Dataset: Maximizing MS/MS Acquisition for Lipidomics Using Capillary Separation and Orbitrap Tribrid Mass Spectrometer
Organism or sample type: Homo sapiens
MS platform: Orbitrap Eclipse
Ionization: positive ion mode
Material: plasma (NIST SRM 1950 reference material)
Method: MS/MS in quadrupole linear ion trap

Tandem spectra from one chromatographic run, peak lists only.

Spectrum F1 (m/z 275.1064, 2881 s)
strong, >25%: 197.068; 105.022
weak, <25%: 257.123; 215.007; 149.136; 147.029; 135.152; 123.090; 109.090; 57.016

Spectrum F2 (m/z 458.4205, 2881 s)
strong, >25%: 308.247; 203.117; 127.117; 102.111; 88.103
weak, <25%: 402.707; 398.226; 181.049; 103.093; 74.068

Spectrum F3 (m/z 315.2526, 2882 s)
strong, >25%: 226.114; 203.065; 185.148; 149.041; 139.092; 121.069; 91.079; 81.057; 57.006; 54.911

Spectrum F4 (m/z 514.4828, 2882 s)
strong, >25%: 88.106
weak, <25%: 399.938; 385.852; 371.680; 102.058

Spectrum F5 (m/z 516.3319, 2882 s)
strong, >25%: 102.115; 88.049
weak, <25%: 477.758; 355.437; 355.120; 327.266; 135.142; 119.138; 85.097; 74.019

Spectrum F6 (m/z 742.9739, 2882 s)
strong, >25%: 742.969; 620.003; 619.582; 537.844; 510.873; 495.845; 453.553; 411.711
weak, <25%: 578.137; 453.969

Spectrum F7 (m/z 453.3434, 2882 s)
strong, >25%: 435.291; 102.083
weak, <25%: 411.345; 335.145; 326.288; 209.992; 209.180; 99.987; 88.054; 82.959

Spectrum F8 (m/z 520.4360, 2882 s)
strong, >25%: 184.044; 104.103; 102.123
weak, <25%: 502.342; 300.158; 264.199; 159.996; 158.996; 88.076; 74.084

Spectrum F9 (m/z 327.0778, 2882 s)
strong, >25%: 239.024; 225.086; 221.098
weak, <25%: 226.940; 153.043; 102.038; 99.008; 88.088; 73.045; 57.069

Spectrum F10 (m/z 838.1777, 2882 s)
strong, >25%: 584.926; 553.082; 183.883; 102.097
weak, <25%: 669.192; 552.722; 517.752; 485.018; 415.025; 357.067

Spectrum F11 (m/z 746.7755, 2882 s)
strong, >25%: 184.074
weak, <25%: 605.538; 514.691; 499.771; 125.096; 97.100; 88.088; 85.077; 83.029; 74.005

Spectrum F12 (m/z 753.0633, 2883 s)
strong, >25%: 184.072
weak, <25%: 699.744; 632.928; 553.017; 525.568; 483.044; 481.735; 468.887; 426.967; 88.023

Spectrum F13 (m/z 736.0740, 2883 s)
strong, >25%: 656.942; 183.827; 102.068; 74.072
weak, <25%: 618.078; 582.983; 550.971; 508.937; 468.833; 466.869

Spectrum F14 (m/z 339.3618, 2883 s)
strong, >25%: 322.263; 304.283; 111.090; 95.041; 85.108; 83.096; 81.084; 71.009; 68.908; 56.987

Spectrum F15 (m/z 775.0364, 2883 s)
strong, >25%: 578.040; 541.871; 509.773; 315.325
weak, <25%: 513.854; 510.189; 482.813; 467.883; 440.808; 425.845

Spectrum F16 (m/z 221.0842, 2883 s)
strong, >25%: 148.969
weak, <25%: 208.911; 177.086; 135.177; 92.917; 91.002; 75.097; 73.070; 56.999; 44.968

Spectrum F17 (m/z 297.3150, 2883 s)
strong, >25%: 227.008; 225.040; 56.982; 54.929
weak, <25%: 226.017; 97.091; 91.010; 80.989; 73.024; 71.008

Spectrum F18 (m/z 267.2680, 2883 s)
strong, >25%: 109.131; 95.116; 57.055
weak, <25%: 249.195; 151.103; 148.963; 123.158; 98.974; 97.009; 81.034

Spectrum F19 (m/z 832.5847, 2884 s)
strong, >25%: 649.616; 355.143; 184.093
weak, <25%: 773.514; 627.595; 414.828; 359.099; 341.364; 299.181; 86.110

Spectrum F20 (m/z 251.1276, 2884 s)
strong, >25%: 148.966; 59.021
weak, <25%: 233.022; 190.997; 152.971; 120.041; 116.948; 98.887; 95.110; 56.981

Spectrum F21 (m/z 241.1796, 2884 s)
strong, >25%: 114.060; 109.056; 105.046; 96.990; 94.925; 83.032; 71.017; 69.058; 56.983; 55.036

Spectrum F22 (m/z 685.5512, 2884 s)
strong, >25%: 570.530
weak, <25%: 430.102; 360.055; 358.889; 356.319; 355.988; 355.044; 285.098; 224.998; 202.088

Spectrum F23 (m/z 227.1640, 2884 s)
strong, >25%: 83.100; 54.905
weak, <25%: 209.156; 99.984; 72.992; 69.001; 56.967

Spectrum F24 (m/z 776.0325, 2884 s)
strong, >25%: 716.005; 606.039; 578.955; 542.828; 514.798; 510.820; 468.846; 426.851; 384.833
weak, <25%: 483.796

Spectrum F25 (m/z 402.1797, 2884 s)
strong, >25%: 296.039; 239.967; 239.047; 226.026; 225.012; 222.082; 100.001; 98.975
weak, <25%: 299.997; 167.004

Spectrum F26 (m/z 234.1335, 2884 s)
strong, >25%: 234.137; 217.070; 173.033; 155.038; 111.049
weak, <25%: 199.169; 101.064; 89.089; 83.044; 55.056

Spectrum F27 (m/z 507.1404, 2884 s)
strong, >25%: 381.737; 353.679; 123.034
weak, <25%: 465.758; 395.729; 381.338; 380.671; 367.863; 124.038; 74.053

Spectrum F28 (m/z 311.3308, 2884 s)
strong, >25%: 239.040; 225.096; 221.054
weak, <25%: 226.966; 209.214; 97.069; 91.040; 85.070; 72.931; 56.919

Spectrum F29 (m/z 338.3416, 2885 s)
strong, >25%: 277.147; 267.154; 249.265; 248.923; 210.231; 209.084; 165.010; 56.948
weak, <25%: 137.037; 123.108

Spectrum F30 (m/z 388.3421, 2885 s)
strong, >25%: 147.053; 129.040; 110.998; 100.982
weak, <25%: 285.035; 227.946; 102.073; 88.027; 71.076; 56.947
